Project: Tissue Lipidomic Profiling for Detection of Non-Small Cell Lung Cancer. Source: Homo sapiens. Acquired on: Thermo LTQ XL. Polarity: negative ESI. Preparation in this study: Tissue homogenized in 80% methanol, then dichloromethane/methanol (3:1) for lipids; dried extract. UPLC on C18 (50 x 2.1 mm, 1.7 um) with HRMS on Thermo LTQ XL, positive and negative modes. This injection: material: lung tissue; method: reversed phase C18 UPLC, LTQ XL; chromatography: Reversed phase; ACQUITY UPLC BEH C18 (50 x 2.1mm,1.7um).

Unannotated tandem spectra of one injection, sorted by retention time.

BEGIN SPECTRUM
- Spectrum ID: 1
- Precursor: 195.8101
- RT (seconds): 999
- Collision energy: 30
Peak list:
112.984  28
126.904  120
128.034  28
130.991  787
131.994  31
154.991  47
160.841  999
161.841  24
174.998  29
195.810  757
END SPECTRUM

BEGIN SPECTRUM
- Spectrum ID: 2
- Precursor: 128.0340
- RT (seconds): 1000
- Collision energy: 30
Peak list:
58.993  7
82.028  21
84.044  11
85.028  11
128.034  999
END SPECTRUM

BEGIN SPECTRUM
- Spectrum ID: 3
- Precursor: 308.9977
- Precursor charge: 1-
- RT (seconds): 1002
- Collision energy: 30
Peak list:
104.952  89
204.989  999
224.995  419
228.988  91
242.986  111
245.001  72
248.976  77
248.999  85
268.984  68
288.991  77
END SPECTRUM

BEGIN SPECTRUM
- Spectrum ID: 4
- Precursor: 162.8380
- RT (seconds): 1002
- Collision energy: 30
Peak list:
65.013  5
92.994  18
118.991  126
142.991  29
162.838  999
END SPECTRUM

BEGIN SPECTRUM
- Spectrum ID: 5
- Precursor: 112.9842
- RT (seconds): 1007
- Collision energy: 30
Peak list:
68.994  999
112.984  51
END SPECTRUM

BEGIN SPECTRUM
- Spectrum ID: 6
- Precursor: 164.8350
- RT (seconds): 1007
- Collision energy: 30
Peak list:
94.979  12
102.848  8
116.994  9
121.009  6
121.028  27
136.931  18
149.008  19
158.996  7
159.859  8
164.835  999
END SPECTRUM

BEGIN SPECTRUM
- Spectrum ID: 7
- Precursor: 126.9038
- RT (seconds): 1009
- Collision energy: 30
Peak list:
126.880  25
126.904  999
END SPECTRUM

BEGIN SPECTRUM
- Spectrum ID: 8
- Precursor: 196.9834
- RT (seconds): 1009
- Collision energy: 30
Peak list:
61.987  25
68.994  9
103.975  61
112.984  40
126.904  25
130.991  350
131.994  11
160.841  50
162.838  119
196.983  999
END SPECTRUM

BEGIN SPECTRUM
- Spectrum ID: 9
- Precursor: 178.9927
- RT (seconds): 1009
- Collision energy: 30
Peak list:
57.974  90
84.989  75
92.994  58
114.935  105
130.991  999
131.994  36
144.870  33
158.987  35
161.045  17
178.993  440
END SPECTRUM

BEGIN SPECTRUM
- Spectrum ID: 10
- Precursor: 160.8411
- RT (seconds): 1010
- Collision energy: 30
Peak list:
92.927  5
160.841  999
END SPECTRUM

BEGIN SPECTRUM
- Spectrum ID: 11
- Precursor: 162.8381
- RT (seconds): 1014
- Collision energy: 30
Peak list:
65.013  8
68.994  8
92.994  29
118.991  190
142.991  37
162.838  999
END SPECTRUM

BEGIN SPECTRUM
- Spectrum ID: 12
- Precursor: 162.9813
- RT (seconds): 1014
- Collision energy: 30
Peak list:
57.974  32
65.013  45
92.994  120
118.991  999
142.991  238
162.981  37
END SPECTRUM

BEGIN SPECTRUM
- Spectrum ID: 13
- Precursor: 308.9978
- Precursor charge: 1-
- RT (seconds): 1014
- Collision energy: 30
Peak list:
104.952  121
192.989  53
204.988  999
224.995  489
228.990  83
242.986  135
245.001  58
248.977  109
268.983  120
292.269  60
END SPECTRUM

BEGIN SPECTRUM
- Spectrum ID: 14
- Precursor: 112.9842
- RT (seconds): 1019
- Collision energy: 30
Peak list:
68.994  999
112.984  52
END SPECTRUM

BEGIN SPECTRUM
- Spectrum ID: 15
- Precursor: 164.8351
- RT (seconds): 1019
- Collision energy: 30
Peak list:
91.117  11
94.979  12
121.010  16
121.028  33
136.931  22
144.989  17
147.044  12
149.009  25
159.859  14
164.835  999
END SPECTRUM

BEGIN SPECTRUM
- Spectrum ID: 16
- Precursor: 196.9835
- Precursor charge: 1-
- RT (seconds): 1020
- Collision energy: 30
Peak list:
61.987  19
68.994  12
103.975  52
112.984  33
126.904  30
130.991  336
131.994  9
160.841  51
162.838  138
196.983  999
END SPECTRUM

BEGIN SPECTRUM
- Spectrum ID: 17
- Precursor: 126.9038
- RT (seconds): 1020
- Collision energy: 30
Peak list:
126.879  14
126.904  999
END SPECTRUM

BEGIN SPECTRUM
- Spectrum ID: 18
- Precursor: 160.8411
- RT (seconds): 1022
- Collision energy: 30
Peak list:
73.028  5
120.989  7
132.980  5
140.996  6
157.863  5
160.841  999
END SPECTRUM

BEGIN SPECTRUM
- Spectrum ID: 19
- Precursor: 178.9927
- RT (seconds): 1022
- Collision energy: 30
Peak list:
57.974  118
84.989  95
90.923  16
92.994  52
114.935  120
130.991  999
144.870  22
150.954  20
158.987  40
178.993  475
END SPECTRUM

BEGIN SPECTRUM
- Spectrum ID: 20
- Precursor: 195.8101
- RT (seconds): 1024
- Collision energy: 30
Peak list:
57.974  21
112.984  42
126.904  141
128.034  47
130.991  999
139.900  20
154.992  42
160.841  646
174.999  35
195.810  451
END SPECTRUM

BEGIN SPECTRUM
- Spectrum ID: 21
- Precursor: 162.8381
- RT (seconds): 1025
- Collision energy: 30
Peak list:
65.013  9
68.994  6
92.994  29
94.924  6
101.023  6
118.991  217
119.049  6
142.991  38
162.838  999
END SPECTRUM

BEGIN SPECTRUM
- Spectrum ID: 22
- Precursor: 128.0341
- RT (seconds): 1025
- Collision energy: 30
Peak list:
58.992  8
68.994  6
82.028  23
84.044  8
85.028  17
128.034  999
END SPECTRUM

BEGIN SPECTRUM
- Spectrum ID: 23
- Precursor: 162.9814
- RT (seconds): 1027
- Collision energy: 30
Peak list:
59.012  26
65.013  47
92.994  143
101.023  28
118.991  999
119.049  43
121.039  32
142.991  254
147.044  35
162.981  43
END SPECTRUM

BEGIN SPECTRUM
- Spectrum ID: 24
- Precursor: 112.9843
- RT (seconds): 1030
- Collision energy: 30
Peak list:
68.994  999
112.984  51
END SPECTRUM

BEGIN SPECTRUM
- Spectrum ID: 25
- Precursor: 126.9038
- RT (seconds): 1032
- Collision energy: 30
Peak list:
126.879  8
126.883  8
126.904  999
END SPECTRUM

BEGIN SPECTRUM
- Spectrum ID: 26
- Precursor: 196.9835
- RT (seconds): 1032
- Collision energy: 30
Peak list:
61.987  17
68.994  12
103.975  54
112.984  37
126.904  29
130.991  357
131.994  12
160.841  37
162.838  92
196.983  999
END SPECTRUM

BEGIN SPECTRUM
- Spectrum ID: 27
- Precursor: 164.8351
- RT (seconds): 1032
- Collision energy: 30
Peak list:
70.949  9
121.028  44
136.931  17
147.043  14
164.835  999
END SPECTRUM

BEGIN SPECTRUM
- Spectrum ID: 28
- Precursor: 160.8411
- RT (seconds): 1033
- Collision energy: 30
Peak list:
92.927  5
132.980  6
160.841  999
END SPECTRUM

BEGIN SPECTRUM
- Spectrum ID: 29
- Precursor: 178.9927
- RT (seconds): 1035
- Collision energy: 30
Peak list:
57.974  126
84.989  88
92.994  53
114.935  168
130.991  999
131.994  23
135.912  25
144.870  18
158.987  43
178.993  434
END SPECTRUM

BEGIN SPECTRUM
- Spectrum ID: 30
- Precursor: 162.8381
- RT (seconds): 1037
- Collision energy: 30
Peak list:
57.974  7
65.013  8
68.994  9
92.994  25
118.991  218
142.992  43
162.838  999
END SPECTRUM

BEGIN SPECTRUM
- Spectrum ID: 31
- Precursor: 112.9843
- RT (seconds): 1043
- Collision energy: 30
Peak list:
68.994  999
112.984  55
END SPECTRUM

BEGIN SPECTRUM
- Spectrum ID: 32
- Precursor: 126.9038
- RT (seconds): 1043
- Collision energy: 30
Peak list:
126.879  7
126.884  7
126.904  999
END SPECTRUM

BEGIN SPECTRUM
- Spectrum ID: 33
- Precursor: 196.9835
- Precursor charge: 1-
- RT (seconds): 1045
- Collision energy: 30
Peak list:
61.987  17
68.994  13
103.975  59
112.984  35
126.904  27
130.991  357
131.995  9
160.841  45
162.838  118
196.983  999
END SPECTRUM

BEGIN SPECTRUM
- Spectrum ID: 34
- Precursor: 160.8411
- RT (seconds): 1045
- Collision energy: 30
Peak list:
120.989  7
140.996  5
160.841  999
END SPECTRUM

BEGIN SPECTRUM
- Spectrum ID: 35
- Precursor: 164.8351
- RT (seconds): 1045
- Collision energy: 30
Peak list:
57.974  14
65.052  10
90.999  12
116.995  11
121.028  65
136.931  18
149.009  13
164.835  999
END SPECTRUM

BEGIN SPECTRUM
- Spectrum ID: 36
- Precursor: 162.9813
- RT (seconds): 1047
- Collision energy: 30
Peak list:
65.013  51
68.994  29
85.028  28
92.994  130
118.991  999
119.049  28
142.992  177
147.045  28
162.983  47
END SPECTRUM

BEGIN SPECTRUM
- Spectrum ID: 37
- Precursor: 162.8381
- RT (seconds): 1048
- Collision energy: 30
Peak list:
57.974  7
65.013  9
92.994  26
118.991  175
142.991  40
162.838  999
END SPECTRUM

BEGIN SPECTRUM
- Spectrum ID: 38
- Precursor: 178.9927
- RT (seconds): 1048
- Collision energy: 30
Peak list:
57.974  133
80.916  15
84.989  105
92.994  40
114.935  171
130.991  999
131.995  26
144.870  29
158.986  45
178.993  443
END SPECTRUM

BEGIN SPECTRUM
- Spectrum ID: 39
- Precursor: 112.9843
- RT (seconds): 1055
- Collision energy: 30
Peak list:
68.994  999
112.984  50
END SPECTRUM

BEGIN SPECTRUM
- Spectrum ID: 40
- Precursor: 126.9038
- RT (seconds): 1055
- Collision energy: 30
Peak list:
126.879  6
126.884  7
126.904  999
END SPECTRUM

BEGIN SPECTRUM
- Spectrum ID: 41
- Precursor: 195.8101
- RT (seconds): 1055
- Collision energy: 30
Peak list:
112.985  32
126.904  136
128.034  43
130.991  999
131.995  33
151.883  34
154.992  30
160.841  665
177.170  24
195.810  516
END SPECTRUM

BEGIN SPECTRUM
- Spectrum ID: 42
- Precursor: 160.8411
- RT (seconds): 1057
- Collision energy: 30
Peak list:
92.926  6
160.841  999
END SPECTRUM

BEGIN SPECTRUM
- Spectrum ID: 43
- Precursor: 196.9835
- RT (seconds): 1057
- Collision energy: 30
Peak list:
61.987  21
68.994  13
103.975  59
112.984  31
126.904  24
130.991  348
131.995  10
160.841  39
162.838  110
196.983  999
END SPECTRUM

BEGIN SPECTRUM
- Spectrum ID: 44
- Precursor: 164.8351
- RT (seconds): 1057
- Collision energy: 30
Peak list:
73.895  12
116.994  13
118.991  16
121.009  13
121.028  50
136.931  14
142.931  11
144.990  15
153.034  12
164.835  999
END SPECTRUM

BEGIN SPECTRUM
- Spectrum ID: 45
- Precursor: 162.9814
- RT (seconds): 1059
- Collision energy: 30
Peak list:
65.013  41
92.994  139
118.991  999
119.049  41
142.992  222
162.982  42
END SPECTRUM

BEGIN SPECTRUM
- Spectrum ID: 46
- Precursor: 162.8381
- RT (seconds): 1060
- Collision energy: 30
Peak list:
57.974  8
65.013  7
68.994  6
85.028  6
92.994  27
118.991  195
142.992  37
157.862  5
162.838  999
END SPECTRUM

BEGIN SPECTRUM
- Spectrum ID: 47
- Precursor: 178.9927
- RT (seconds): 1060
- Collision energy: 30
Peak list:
57.974  105
84.989  74
92.994  57
114.935  132
130.991  999
131.995  32
144.871  17
157.058  14
158.987  46
178.993  517
END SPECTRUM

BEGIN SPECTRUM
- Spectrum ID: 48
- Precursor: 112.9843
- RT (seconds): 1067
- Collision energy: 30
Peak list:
68.994  999
112.984  53
END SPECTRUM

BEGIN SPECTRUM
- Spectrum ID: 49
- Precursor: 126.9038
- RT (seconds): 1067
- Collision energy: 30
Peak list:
126.904  999
END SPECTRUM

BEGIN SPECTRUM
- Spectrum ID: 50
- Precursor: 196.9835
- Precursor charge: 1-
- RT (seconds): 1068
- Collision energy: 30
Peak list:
61.987  18
68.994  6
103.975  60
112.984  31
126.904  26
130.991  374
131.994  5
160.841  61
162.838  125
196.983  999
END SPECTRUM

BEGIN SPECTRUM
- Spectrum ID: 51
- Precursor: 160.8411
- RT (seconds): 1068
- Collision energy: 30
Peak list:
92.927  6
120.989  6
160.841  999
END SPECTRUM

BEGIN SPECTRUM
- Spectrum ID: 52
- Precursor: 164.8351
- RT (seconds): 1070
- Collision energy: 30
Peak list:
78.958  10
82.977  10
121.028  47
136.930  12
164.835  999
END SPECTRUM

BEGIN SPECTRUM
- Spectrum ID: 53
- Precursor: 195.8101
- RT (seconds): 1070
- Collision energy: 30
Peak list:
57.974  24
92.928  30
126.903  143
128.033  32
130.991  999
131.995  53
154.991  40
160.841  819
174.999  53
195.810  588
END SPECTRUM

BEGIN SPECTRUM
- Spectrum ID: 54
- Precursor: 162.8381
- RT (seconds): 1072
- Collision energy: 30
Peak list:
65.013  11
68.994  9
85.028  6
92.994  19
118.991  205
119.049  7
121.040  5
142.992  48
162.838  999
END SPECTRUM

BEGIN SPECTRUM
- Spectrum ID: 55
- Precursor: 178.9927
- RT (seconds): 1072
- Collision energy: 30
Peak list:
57.974  124
84.989  81
92.994  50
114.935  148
130.991  999
131.994  23
134.914  18
144.870  38
158.986  39
178.993  487
END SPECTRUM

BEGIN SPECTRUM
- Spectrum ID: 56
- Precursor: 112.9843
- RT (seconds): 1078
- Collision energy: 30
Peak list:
68.994  999
112.984  51
END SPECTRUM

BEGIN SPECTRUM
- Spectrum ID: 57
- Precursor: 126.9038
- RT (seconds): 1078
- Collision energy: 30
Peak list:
126.879  5
126.904  999
END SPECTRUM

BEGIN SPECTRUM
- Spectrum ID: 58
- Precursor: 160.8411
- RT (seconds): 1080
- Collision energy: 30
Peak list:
160.841  999
END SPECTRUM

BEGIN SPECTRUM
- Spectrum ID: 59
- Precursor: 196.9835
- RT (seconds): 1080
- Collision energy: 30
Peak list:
61.987  24
68.994  7
103.975  55
112.984  42
126.903  26
130.991  327
131.995  10
160.841  59
162.838  169
196.983  999
END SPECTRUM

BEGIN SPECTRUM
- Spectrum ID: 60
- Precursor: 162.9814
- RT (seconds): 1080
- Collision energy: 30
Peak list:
65.013  48
68.994  49
92.994  138
118.991  999
119.049  46
121.040  42
142.991  227
159.859  40
162.983  29
END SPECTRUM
